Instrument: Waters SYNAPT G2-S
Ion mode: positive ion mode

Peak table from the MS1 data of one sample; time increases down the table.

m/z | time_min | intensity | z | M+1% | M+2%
376.171 | 1.80 | 2.4e3 | - | - | -
313.086 | 1.80 | 1.4e3 | - | - | -
256.118 | 1.86 | 2.9e3 | - | - | -
225.123 | 1.86 | 2.9e3 | - | - | -
351.070 | 1.86 | 2.9e3 | - | - | -
183.113 | 1.86 | 2.7e3 | - | - | -
243.083 | 1.86 | 2.7e3 | - | - | -
274.092 | 1.86 | 2.6e3 | - | - | -
413.105 | 1.86 | 2.3e3 | - | - | -
146.096 | 1.86 | 2.2e3 | - | - | -
224.091 | 1.86 | 2.1e3 | - | - | -
264.087 | 1.86 | 1.8e3 | - | - | -
150.091 | 1.86 | 1.5e3 | - | - | -
194.081 | 1.94 | 3.2e3 | - | - | -
299.109 | 1.94 | 3.1e3 | - | - | -
187.108 | 1.94 | 2.8e3 | - | - | -
199.095 | 1.94 | 2.1e3 | - | - | -
291.085 | 1.94 | 1.8e3 | - | - | -
286.071 | 1.94 | 1.8e3 | - | - | -
110.071 | 1.94 | 1.8e3 | - | - | -
128.062 | 1.94 | 1.6e3 | - | - | -
307.166 | 1.94 | 1.3e3 | - | - | -
223.059 | 2.00 | 3.2e3 | - | - | -
133.065 | 2.00 | 2.7e3 | - | - | -
193.086 | 2.00 | 2.2e3 | - | - | -
178.086 | 2.00 | 2.2e3 | - | - | -
197.093 | 2.00 | 2.2e3 | - | - | -
453.100 | 2.00 | 1.5e3 | - | - | -
110.060 | 2.00 | 1.5e3 | - | - | -
164.038 | 2.00 | 1.4e3 | - | - | -
241.120 | 2.00 | 1.4e3 | - | - | -
443.152 | 2.06 | 3.1e3 | - | - | -
306.137 | 2.06 | 2.7e3 | - | - | -
171.115 | 2.06 | 2.6e3 | - | - | -
227.139 | 2.06 | 2.1e3 | - | - | -
109.065 | 2.06 | 1.8e3 | - | - | -
135.081 | 2.14 | 2.9e3 | - | - | -
161.096 | 2.14 | 2.9e3 | - | - | -
223.132 | 2.14 | 2.5e3 | - | - | -
313.125 | 2.14 | 2.3e3 | - | - | -
175.112 | 2.14 | 2.0e3 | - | - | -
382.118 | 2.14 | 1.9e3 | - | - | -
147.117 | 2.14 | 1.8e3 | - | - | -
261.090 | 2.14 | 1.7e3 | - | - | -
163.075 | 2.20 | 3.1e3 | - | - | -
153.091 | 2.20 | 1.3e3 | - | - | -
265.143 | 2.34 | 2.9e3 | - | - | -
189.091 | 2.34 | 2.8e3 | - | - | -
137.096 | 2.34 | 2.7e3 | - | - | -
225.149 | 2.34 | 2.0e3 | - | - | -
369.114 | 2.34 | 1.7e3 | - | - | -
339.157 | 2.34 | 1.7e3 | - | - | -
157.102 | 2.34 | 1.3e3 | - | - | -
353.157 | 2.42 | 2.9e3 | - | - | -
346.131 | 2.42 | 2.3e3 | - | - | -
283.151 | 2.42 | 2.1e3 | - | - | -
191.143 | 2.42 | 2.0e3 | - | - | -
251.163 | 2.42 | 1.5e3 | - | - | -
341.119 | 2.42 | 1.3e3 | - | - | -
277.142 | 2.42 | 1.3e3 | - | - | -
291.120 | 2.49 | 2.7e3 | - | - | -
159.117 | 2.49 | 2.7e3 | - | - | -
433.148 | 2.49 | 2.6e3 | - | - | -
445.167 | 2.49 | 2.6e3 | - | - | -
233.116 | 2.49 | 2.2e3 | - | - | -
371.168 | 2.49 | 2.0e3 | - | - | -
263.127 | 2.49 | 1.9e3 | - | - | -
251.088 | 2.49 | 1.8e3 | - | - | -
109.101 | 2.49 | 1.4e3 | - | - | -
215.104 | 2.54 | 3.0e3 | - | - | -
351.140 | 2.54 | 2.9e3 | - | - | -
247.094 | 2.54 | 2.9e3 | - | - | -
131.086 | 2.54 | 2.8e3 | - | - | -
487.212 | 2.54 | 2.7e3 | - | - | -
318.227 | 2.54 | 2.1e3 | - | - | -
170.060 | 2.63 | 3.2e3 | - | - | -
121.101 | 2.63 | 2.7e3 | - | - | -
267.157 | 2.63 | 2.5e3 | - | - | -
141.019 | 2.63 | 2.4e3 | - | - | -
195.100 | 2.63 | 1.9e3 | - | - | -
161.132 | 2.63 | 1.8e3 | - | - | -
207.138 | 2.69 | 2.1e3 | - | - | -
163.112 | 2.77 | 1.7e3 | - | - | -
315.125 | 2.83 | 2.5e3 | - | - | -
274.105 | 2.83 | 1.2e3 | - | - | -
273.050 | 2.91 | 3.2e3 | - | - | -
235.096 | 2.91 | 2.6e3 | - | - | -
255.120 | 2.91 | 2.4e3 | - | - | -
201.164 | 2.91 | 2.0e3 | - | - | -
357.151 | 2.91 | 2.0e3 | - | - | -
219.174 | 2.91 | 1.5e3 | - | - | -
325.161 | 2.97 | 2.6e3 | - | - | -
234.082 | 2.97 | 2.2e3 | - | - | -
297.167 | 2.97 | 2.2e3 | - | - | -
217.123 | 2.97 | 1.8e3 | - | - | -
122.027 | 2.97 | 1.7e3 | - | - | -
297.130 | 2.97 | 1.7e3 | - | - | -
385.182 | 2.97 | 1.3e3 | - | - | -
323.147 | 2.97 | 1.3e3 | - | - | -
171.117 | 2.97 | 6.4e2 | - | - | -
123.080 | 3.02 | 3.2e3 | - | - | -
253.142 | 3.02 | 2.7e3 | - | - | -
225.044 | 3.02 | 2.5e3 | - | - | -
265.142 | 3.02 | 2.1e3 | - | - | -
353.120 | 3.02 | 1.8e3 | - | - | -
306.137 | 3.02 | 1.4e3 | - | - | -
313.110 | 3.02 | 1.3e3 | - | - | -
339.177 | 3.02 | 1.2e3 | - | - | -
339.141 | 3.02 | 1.2e3 | - | - | -
229.084 | 3.02 | 1.2e3 | - | - | -
349.128 | 3.02 | 1.1e3 | - | - | -
371.133 | 3.02 | 9.7e2 | - | - | -
221.154 | 3.02 | 7.1e2 | - | - | -
465.170 | 3.11 | 2.9e3 | - | - | -
201.127 | 3.11 | 2.6e3 | - | - | -
187.112 | 3.11 | 2.4e3 | - | - | -
374.253 | 3.11 | 2.3e3 | - | - | -
173.132 | 3.11 | 2.3e3 | - | - | -
217.084 | 3.11 | 2.2e3 | - | - | -
332.152 | 3.11 | 2.2e3 | - | - | -
479.122 | 3.11 | 2.1e3 | - | - | -
173.096 | 3.11 | 2.1e3 | - | - | -
219.138 | 3.11 | 1.8e3 | - | - | -
371.128 | 3.11 | 1.6e3 | - | - | -
443.121 | 3.11 | 1.4e3 | - | - | -
252.124 | 3.11 | 1.3e3 | - | - | -
217.105 | 3.11 | 1.1e3 | - | - | -
294.138 | 3.11 | 9.5e2 | - | - | -
431.185 | 3.11 | 9.4e2 | - | - | -
410.151 | 3.11 | 6.8e2 | - | - | -
253.105 | 3.16 | 2.7e3 | - | - | -
337.162 | 3.16 | 1.8e3 | - | - | -
279.120 | 3.16 | 1.0e3 | - | - | -
132.081 | 3.16 | 9.9e2 | - | - | -
416.076 | 3.16 | 7.0e2 | - | - | -
401.113 | 3.24 | 3.1e3 | - | - | -
273.167 | 3.24 | 2.1e3 | - | - | -
111.080 | 3.24 | 1.2e3 | - | - | -
352.211 | 3.24 | 1.0e3 | - | - | -
357.188 | 3.24 | 8.4e2 | - | - | -
293.172 | 3.30 | 3.0e3 | - | - | -
448.253 | 3.30 | 2.8e3 | - | - | -
233.153 | 3.30 | 2.4e3 | - | - | -
259.095 | 3.30 | 2.0e3 | - | - | -
229.141 | 3.30 | 1.5e3 | - | - | -
269.100 | 3.30 | 1.2e3 | - | - | -
333.129 | 3.30 | 8.2e2 | - | - | -
305.185 | 3.30 | 6.5e2 | - | - | -
142.967 | 3.30 | 5.8e2 | - | - | -
243.061 | 3.38 | 2.4e3 | - | - | -
447.195 | 3.38 | 2.4e3 | - | - | -
305.136 | 3.38 | 1.7e3 | - | - | -
125.096 | 3.38 | 1.0e3 | - | - | -
250.900 | 3.38 | 6.3e2 | - | - | -
411.234 | 3.44 | 6.1e2 | - | - | -
159.957 | 3.44 | 5.9e2 | - | - | -
491.161 | 3.44 | 5.5e2 | - | - | -
349.089 | 3.50 | 3.1e3 | - | - | -
372.238 | 3.50 | 2.3e3 | - | - | -
401.141 | 3.50 | 2.1e3 | - | - | -
427.229 | 3.50 | 6.2e2 | - | - | -
321.132 | 3.50 | 5.9e2 | - | - | -
203.107 | 3.58 | 2.1e3 | - | - | -
153.055 | 3.58 | 2.1e3 | - | - | -
261.109 | 3.58 | 1.9e3 | - | - | -
221.117 | 3.58 | 1.8e3 | - | - | -
465.137 | 3.58 | 1.2e3 | - | - | -
485.198 | 3.58 | 5.5e2 | - | - | -
146.060 | 3.64 | 3.1e3 | - | - | -
305.100 | 3.64 | 2.7e3 | - | - | -
189.091 | 3.64 | 2.3e3 | - | - | -
173.079 | 3.64 | 2.2e3 | - | - | -
408.132 | 3.64 | 1.5e3 | - | - | -
144.080 | 3.64 | 1.3e3 | - | - | -
152.986 | 3.64 | 8.4e2 | - | - | -
235.090 | 3.64 | 7.4e2 | - | - | -
291.157 | 3.64 | 5.7e2 | - | - | -
273.113 | 3.72 | 2.6e3 | - | - | -
405.114 | 3.72 | 2.5e3 | - | - | -
321.167 | 3.72 | 1.2e3 | - | - | -
295.115 | 3.72 | 1.1e3 | - | - | -
487.149 | 3.72 | 8.0e2 | - | - | -
443.154 | 3.78 | 3.1e3 | - | - | -
271.151 | 3.78 | 1.8e3 | - | - | -
447.159 | 3.78 | 1.6e3 | - | - | -
277.142 | 3.78 | 1.5e3 | - | - | -
507.182 | 3.78 | 1.3e3 | - | - | -
247.094 | 3.78 | 1.3e3 | - | - | -
249.052 | 3.78 | 1.2e3 | - | - | -
170.096 | 3.78 | 1.0e3 | - | - | -
109.065 | 3.78 | 9.3e2 | - | - | -
335.146 | 3.78 | 9.1e2 | - | - | -
402.284 | 3.78 | 7.8e2 | - | - | -
445.143 | 3.78 | 6.2e2 | - | - | -
214.986 | 3.78 | 6.0e2 | - | - | -
385.186 | 3.78 | 5.4e2 | - | - | -
361.139 | 3.86 | 3.2e3 | - | - | -
471.183 | 3.92 | 2.9e3 | - | - | -
435.197 | 3.92 | 1.3e3 | - | - | -
281.070 | 3.92 | 1.0e3 | - | - | -
